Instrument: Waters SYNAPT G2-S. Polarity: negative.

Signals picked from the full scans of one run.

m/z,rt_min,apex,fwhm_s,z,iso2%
209.153,7.47,7.8e2,23,-,-
225.059,7.47,7.5e2,28,-,-
457.271,7.47,5.1e2,28,-,-
269.173,7.47,4.8e2,25,-,-
351.156,7.47,4.8e2,49,-,-
492.222,7.47,2.9e2,20,-,-
187.133,7.47,2.8e2,25,-,-
604.859,7.47,2.3e2,28,-,-
489.202,7.52,1.4e3,16,1,-
463.188,7.52,8.1e2,23,-,-
371.201,7.52,6.8e2,25,-,-
459.251,7.52,5.9e2,32,-,-
359.201,7.52,5.6e2,20,-,-
383.201,7.52,5.3e2,16,-,-
609.350,7.52,5.0e2,20,-,-
471.287,7.52,3.4e2,41,-,-
483.287,7.52,3.2e2,41,-,-
494.238,7.52,2.8e2,21,-,-
593.355,7.60,6.1e2,25,-,-
279.157,7.60,3.6e2,28,-,-
473.265,7.66,1.2e3,16,-,-
549.294,7.66,1.2e3,20,-,-
397.179,7.66,8.8e2,12,-,-
223.132,7.72,7.9e2,32,-,-
241.143,7.72,4.2e2,16,-,-
485.303,7.72,1.7e2,32,-,-
150.915,7.80,4.9e2,124,-,-
309.167,7.80,3.4e2,33,-,-
600.213,7.80,2.4e2,36,-,-
337.178,7.86,3.1e2,31,-,-
279.611,7.93,1.2e3,31,2,-
385.213,7.93,5.8e2,21,-,-
213.014,7.93,2.4e2,40,-,-
362.814,7.93,1.5e2,40,-,-
183.010,7.99,6.8e2,31,-,-
281.119,7.99,2.2e2,71,-,-
289.615,8.07,6.7e2,15,-,-
179.054,8.07,3.4e2,48,-,-
461.150,8.07,2.8e2,40,-,-
187.094,8.07,1.8e2,31,-,-
368.793,8.07,1.7e2,33,-,-
441.243,8.13,1.2e3,16,-,-
323.183,8.13,4.2e2,28,-,-
195.904,8.13,4.0e2,36,-,-
102.949,8.19,4.9e2,44,-,-
465.092,8.19,4.8e2,48,-,-
411.229,8.19,2.4e2,28,-,-
315.250,8.26,1.2e3,16,-,-
354.824,8.26,2.4e2,64,-,-
166.908,8.26,2.3e2,56,-,-
224.560,8.26,2.0e2,44,-,-
218.852,8.26,1.9e2,53,-,-
343.868,8.26,1.4e2,36,-,-
343.243,8.32,7.0e2,12,-,-
260.913,8.32,4.8e2,43,-,-
232.827,8.32,1.4e2,25,-,-
174.862,8.40,4.9e2,117,-,-
295.132,8.40,4.7e2,21,-,-
272.784,8.40,1.7e2,56,-,-
529.292,8.46,6.1e2,16,-,-
199.849,8.46,4.5e2,77,-,-
101.933,8.46,4.2e2,44,-,-
159.892,8.46,3.0e2,71,-,-
372.802,8.46,2.1e2,28,-,-
191.018,8.46,1.5e2,40,-,-
313.233,8.54,3.6e2,68,-,-
196.902,8.54,2.9e2,80,-,-
217.852,8.54,2.0e2,72,-,-
233.151,8.59,1.1e3,20,-,-
358.837,8.59,2.8e2,28,-,-
340.853,8.59,2.5e2,40,-,-
251.129,8.65,7.3e2,20,-,-
146.923,8.65,3.6e2,140,-,-
243.193,8.65,3.0e2,28,-,-
394.166,8.65,2.7e2,15,-,-
381.224,8.65,1.6e2,31,-,-
176.858,8.73,3.4e2,71,-,-
240.908,8.73,2.5e2,97,-,-
294.826,8.79,5.7e2,125,-,-
309.169,8.79,5.5e2,89,-,-
283.133,8.79,4.9e2,35,-,-
192.927,8.79,4.9e2,112,-,-
187.940,8.79,3.7e2,149,-,-
395.242,8.79,3.6e2,28,-,-
473.272,8.92,9.0e2,36,1,-
349.199,8.92,3.9e2,20,-,-
303.192,8.92,1.6e2,16,-,-
295.223,9.06,4.5e2,40,-,-
255.194,9.06,3.7e2,51,-,-
384.761,9.06,2.1e2,25,-,-
264.157,9.12,1.0e3,20,-,-
194.922,9.12,3.6e2,61,-,-
396.884,9.20,6.1e2,93,-,-
250.838,9.20,4.2e2,45,-,-
290.853,9.20,3.7e2,32,-,-
354.822,9.20,2.8e2,23,-,-
269.209,9.26,6.5e2,56,-,-
309.147,9.26,5.8e2,50,-,-
398.878,9.26,4.1e2,53,-,-
337.199,9.26,3.3e2,84,-,-
351.211,9.26,2.2e2,32,-,-
285.240,9.34,7.8e2,20,-,-
257.208,9.34,6.9e2,32,-,-
328.898,9.34,6.3e2,101,-,-
258.913,9.34,6.2e2,60,-,-
266.147,9.34,5.0e2,32,-,-
330.894,9.34,3.4e2,56,-,-
325.233,9.34,3.0e2,20,-,-
134.061,9.34,2.6e2,68,-,-
626.763,9.34,2.3e2,33,-,-
326.898,9.39,7.8e2,53,-,-
377.267,9.39,6.6e2,73,-,-
546.821,9.39,4.9e2,32,-,-
177.902,9.39,4.2e2,61,-,-
192.929,9.39,3.7e2,37,-,-
316.775,9.39,3.4e2,56,-,-
462.868,9.39,2.7e2,35,-,-
830.662,9.39,2.3e2,45,-,-
262.910,9.39,1.9e2,32,-,-
118.927,9.47,1.0e3,69,-,-
410.853,9.47,8.6e2,61,-,-
394.883,9.47,7.4e2,50,-,-
341.202,9.47,5.4e2,28,-,-
766.748,9.47,5.1e2,88,-,-
714.740,9.47,4.6e2,45,-,-
614.811,9.47,3.9e2,72,-,-
682.796,9.47,3.8e2,48,-,-
433.180,9.47,3.3e2,25,-,-
430.798,9.47,3.2e2,56,-,-
138.910,9.47,3.1e2,97,-,-
688.738,9.47,2.9e2,56,-,-
815.665,9.47,2.4e2,23,-,-
810.660,9.47,2.4e2,40,-,-
808.817,9.47,2.2e2,28,-,-
128.034,9.47,2.2e2,24,-,-
256.844,9.53,1.3e3,37,-,-
199.849,9.53,1.2e3,43,-,-
190.927,9.53,7.1e2,106,-,-
698.768,9.53,6.4e2,41,-,-
630.783,9.53,6.2e2,33,-,-
300.807,9.53,6.2e2,37,-,-
646.754,9.53,6.1e2,48,-,-
338.756,9.53,5.9e2,43,-,-
766.756,9.53,5.8e2,48,-,-
217.852,9.53,5.4e2,33,-,-
104.954,9.53,4.9e2,48,-,-
327.122,9.53,4.4e2,37,-,-
184.915,9.53,4.3e2,48,-,-
798.702,9.53,4.3e2,35,-,-
834.739,9.53,4.0e2,61,-,-
678.789,9.53,3.8e2,41,-,-
176.894,9.53,3.3e2,121,-,-
311.255,9.53,3.3e2,40,-,-
730.800,9.53,3.1e2,81,-,-
214.858,9.53,2.7e2,25,-,-
304.825,9.53,2.6e2,68,-,-
564.793,9.53,2.2e2,37,-,-
142.995,9.53,2.2e2,28,-,-
770.676,9.53,1.9e2,33,-,-
636.725,9.53,1.7e2,68,-,-
271.225,9.59,1.5e3,15,-,-
283.224,9.59,5.8e2,53,-,-
146.938,9.59,5.4e2,149,-,-
384.766,9.59,4.5e2,37,-,-
368.794,9.59,3.8e2,28,-,-
484.782,9.59,3.2e2,53,-,-
348.812,9.59,3.2e2,33,-,-
101.924,9.59,3.0e2,73,-,-
400.731,9.59,2.8e2,40,-,-
788.669,9.59,2.6e2,89,-,-
500.838,9.59,2.6e2,35,-,-
439.119,9.59,2.3e2,32,-,-
458.774,9.59,2.2e2,40,-,-
322.792,9.67,4.6e2,76,-,-
316.778,9.67,4.4e2,40,-,-
332.839,9.67,4.0e2,56,-,-
416.796,9.67,3.7e2,76,-,-
272.817,9.67,3.6e2,45,-,-
468.723,9.67,3.6e2,43,-,-
218.852,9.67,3.6e2,48,-,-
772.701,9.67,3.3e2,56,-,-
764.749,9.67,3.3e2,43,-,-
468.810,9.67,3.3e2,48,-,-
840.682,9.67,2.9e2,56,-,-
128.960,9.67,2.5e2,45,-,-
412.859,9.67,2.0e2,65,-,-
784.655,9.67,1.7e2,45,-,-
114.934,9.73,1.2e3,61,-,-
494.812,9.73,7.6e2,65,-,-
478.839,9.73,7.3e2,56,-,-
562.797,9.73,7.1e2,48,-,-
264.854,9.73,6.5e2,37,-,-
100.925,9.73,6.0e2,60,-,-
135.894,9.73,4.8e2,45,-,-
432.846,9.73,4.4e2,28,3,-
662.726,9.73,4.1e2,45,-,-
746.682,9.73,4.0e2,76,-,-
378.746,9.73,3.6e2,32,-,-
720.683,9.73,3.1e2,36,-,-
516.800,9.73,2.9e2,28,-,-
257.844,9.73,2.6e2,40,-,-
328.900,9.73,2.6e2,68,-,-
360.841,9.73,2.1e2,45,-,-
750.783,9.73,2.1e2,50,-,-
638.726,9.73,2.0e2,40,-,-
342.868,9.81,1.5e3,76,1,-
358.841,9.81,1.1e3,52,-,-
484.861,9.81,8.8e2,33,-,-
223.839,9.81,4.5e2,73,-,-
546.826,9.81,3.9e2,28,-,-
196.023,9.81,3.6e2,65,-,-
296.791,9.81,3.2e2,68,-,-
240.832,9.81,3.0e2,61,-,-
376.898,9.81,3.0e2,33,-,-
596.828,9.81,2.6e2,53,-,-
160.935,9.81,2.4e2,28,-,-
113.989,9.81,2.2e2,45,-,-
804.649,9.81,2.2e2,45,-,-
206.896,9.86,1.4e3,81,1,-
374.807,9.86,9.0e2,76,-,-
290.856,9.86,7.7e2,48,-,-
578.768,9.86,5.5e2,68,-,-
236.839,9.86,4.0e2,45,-,-
543.152,9.86,2.9e2,28,-,-
196.867,9.86,2.6e2,68,-,-
428.824,9.86,2.0e2,36,-,-
280.827,9.86,2.0e2,32,-,-
301.807,9.86,1.9e2,36,-,-
848.697,9.86,1.8e2,41,-,-
407.181,9.94,1.4e3,65,1,-
239.833,9.94,8.7e2,45,-,-
426.826,9.94,8.4e2,73,-,-
307.820,9.94,6.8e2,41,-,-
510.783,9.94,6.7e2,60,-,-
782.723,9.94,5.9e2,61,-,-
442.798,9.94,5.7e2,80,-,-
284.840,9.94,5.2e2,32,-,-
254.808,9.94,4.9e2,40,-,-
668.741,9.94,4.9e2,96,-,-
458.764,9.94,4.7e2,41,-,-
308.912,9.94,4.4e2,177,-,-
662.815,9.94,4.0e2,43,-,-
507.102,9.94,3.7e2,53,-,-
578.857,9.94,3.6e2,63,-,-
402.901,9.94,2.6e2,69,-,-
568.739,9.94,2.5e2,35,-,-
341.201,10.00,7.5e2,23,-,-
280.895,10.00,6.3e2,107,-,-
390.780,10.00,6.0e2,43,-,-
526.751,10.00,5.5e2,53,-,-
484.850,10.00,5.1e2,28,-,-
730.704,10.00,2.6e2,49,-,-
552.767,10.00,2.6e2,49,-,-
284.837,10.06,4.4e2,48,-,-
720.751,10.06,4.2e2,48,-,-
202.856,10.06,4.2e2,76,-,-
830.640,10.06,3.8e2,48,-,-
594.739,10.06,3.6e2,32,-,-
220.844,10.06,2.8e2,56,-,-
202.880,10.06,2.6e2,23,-,-
266.877,10.06,2.6e2,51,-,-
805.609,10.06,2.3e2,25,-,-
806.712,10.06,2.3e2,35,-,-
491.352,10.06,2.2e2,32,-,-
444.884,10.06,2.1e2,28,-,-
762.662,10.06,2.0e2,40,-,-
307.154,10.14,2.4e2,20,-,-
621.836,10.14,1.6e2,25,-,-
416.870,10.20,1.0e3,69,-,-
198.863,10.20,6.6e2,73,-,-
704.783,10.20,6.3e2,33,-,-
824.786,10.20,4.9e2,40,-,-
584.782,10.20,4.1e2,64,-,-
500.753,10.20,2.0e2,53,-,-
311.195,10.20,1.3e2,56,-,-
307.190,10.28,1.4e3,44,1,-
101.934,10.28,1.4e3,160,-,-
142.927,10.28,6.3e2,71,-,-
730.719,10.28,3.1e2,60,-,-
121.029,10.28,1.9e2,36,-,-
544.813,10.28,1.7e2,40,-,-
312.832,10.33,1.1e3,76,-,-
328.805,10.33,6.2e2,56,-,-
102.932,10.33,5.8e2,112,-,-
238.813,10.33,5.4e2,73,-,-
736.729,10.33,4.9e2,76,-,-
154.947,10.33,3.5e2,340,-,-
146.921,10.33,3.0e2,135,-,-
434.182,10.33,2.9e2,64,-,-
678.701,10.33,2.1e2,20,-,-
385.933,10.33,2.1e2,43,-,-
310.836,10.33,1.5e2,33,-,-
492.802,10.33,1.3e2,32,-,-
201.857,10.41,9.8e2,69,-,-
652.767,10.41,5.5e2,44,-,-
516.796,10.41,3.1e2,44,-,-
329.805,10.41,2.0e2,25,-,-
644.742,10.41,2.0e2,40,-,-
822.702,10.41,1.7e2,28,-,-
846.606,10.41,1.5e2,25,-,-
348.881,10.47,6.9e2,73,-,-
820.694,10.47,3.4e2,53,-,-
213.910,10.47,2.6e2,53,-,-
337.200,10.53,1.4e3,44,1,-
762.750,10.53,4.3e2,92,-,-
758.797,10.53,2.5e2,71,-,-
213.036,10.53,2.4e2,64,-,-
220.953,10.53,2.4e2,60,-,-
137.891,10.53,2.3e2,48,-,-
326.183,10.53,2.1e2,72,-,-
465.055,10.53,1.9e2,36,-,-
600.768,10.53,1.9e2,36,-,-
484.862,10.61,1.2e3,16,-,-
212.909,10.61,9.6e2,140,-,-
145.923,10.61,9.4e2,112,-,-
348.891,10.61,6.7e2,41,-,-
141.923,10.61,6.0e2,51,-,-
432.838,10.61,5.4e2,64,-,-
798.692,10.61,4.7e2,80,-,-
364.853,10.61,4.4e2,56,-,-
448.810,10.61,3.5e2,53,-,-
584.797,10.61,3.1e2,28,-,-
230.897,10.61,1.4e2,48,-,-
333.130,10.66,9.2e2,33,-,-
824.779,10.66,3.8e2,25,-,-
132.900,10.66,3.3e2,21,-,-
798.784,10.66,3.0e2,36,-,-
268.145,10.66,2.7e2,20,-,-
698.761,10.66,2.5e2,28,-,-
816.672,10.66,1.9e2,81,-,-
684.731,10.66,1.6e2,23,-,-
409.303,10.74,6.2e2,13,-,-
714.746,10.74,2.3e2,21,-,-
236.957,10.80,3.3e2,64,-,-
433.052,10.80,2.6e2,25,-,-
125.928,10.80,2.5e2,23,-,-
470.892,10.80,2.4e2,28,-,-
417.875,10.80,2.0e2,31,-,-
637.806,10.80,2.0e2,48,-,-
636.730,10.80,1.7e2,48,-,-
784.723,10.80,1.6e2,36,-,-
225.954,10.80,1.5e2,16,-,-
365.134,10.88,8.1e2,53,-,-
299.144,10.88,6.8e2,25,-,-
416.863,10.88,5.8e2,81,-,-
321.205,10.88,3.4e2,28,-,-
202.860,10.88,1.8e2,31,-,-
167.032,10.88,1.8e2,31,-,-
183.011,10.94,3.9e2,157,-,-
846.701,10.94,3.8e2,115,-,-
780.714,10.94,3.5e2,20,-,-
149.993,10.94,2.4e2,51,-,-
392.873,10.94,2.3e2,92,-,-
814.659,10.94,2.3e2,56,-,-
586.798,10.94,2.3e2,28,-,-
840.679,10.94,2.0e2,31,-,-
256.901,10.94,1.7e2,64,-,-
348.885,10.99,1.3e3,16,-,-
720.755,10.99,9.4e2,40,1,-
746.762,10.99,2.5e2,33,-,-
128.928,11.07,9.0e2,172,-,-
322.886,11.07,6.3e2,28,-,-
748.770,11.07,3.1e2,23,-,-
239.065,11.07,2.9e2,143,-,-
805.602,11.07,2.4e2,69,-,-
705.794,11.07,2.2e2,61,-,-
401.906,11.07,2.2e2,48,-,-
754.708,11.07,2.2e2,59,-,-
195.903,11.07,2.1e2,31,-,-
168.988,11.07,1.9e2,43,-,-
822.697,11.07,1.6e2,31,-,-
240.926,11.13,5.9e2,112,-,-
104.954,11.13,5.2e2,25,-,-
600.759,11.13,3.7e2,115,-,-
752.706,11.13,3.4e2,147,-,-
279.159,11.13,3.2e2,53,-,-
544.812,11.13,2.8e2,20,-,-
244.973,11.13,2.1e2,64,-,-
385.930,11.13,2.1e2,28,-,-
500.830,11.21,1.3e3,44,-,-
730.713,11.21,2.4e2,48,-,-
348.880,11.27,5.7e2,33,-,-
516.802,11.27,5.7e2,33,-,-
789.740,11.27,2.4e2,40,-,-
165.040,11.27,2.1e2,48,-,-
220.952,11.27,2.1e2,48,-,-
574.757,11.27,1.9e2,28,-,-
808.732,11.27,1.5e2,31,-,-
554.842,11.34,4.2e2,76,-,-
470.885,11.34,3.6e2,115,-,-
364.869,11.34,3.1e2,48,-,-
816.755,11.34,2.7e2,72,-,-
746.677,11.34,1.9e2,40,-,-
847.701,11.34,1.9e2,44,-,-
684.710,11.34,1.8e2,31,-,-
807.708,11.34,1.1e2,31,-,-
610.801,11.40,6.1e2,99,-,-
526.843,11.40,5.1e2,79,-,-
622.828,11.40,3.4e2,68,-,-
578.854,11.40,2.9e2,89,-,-
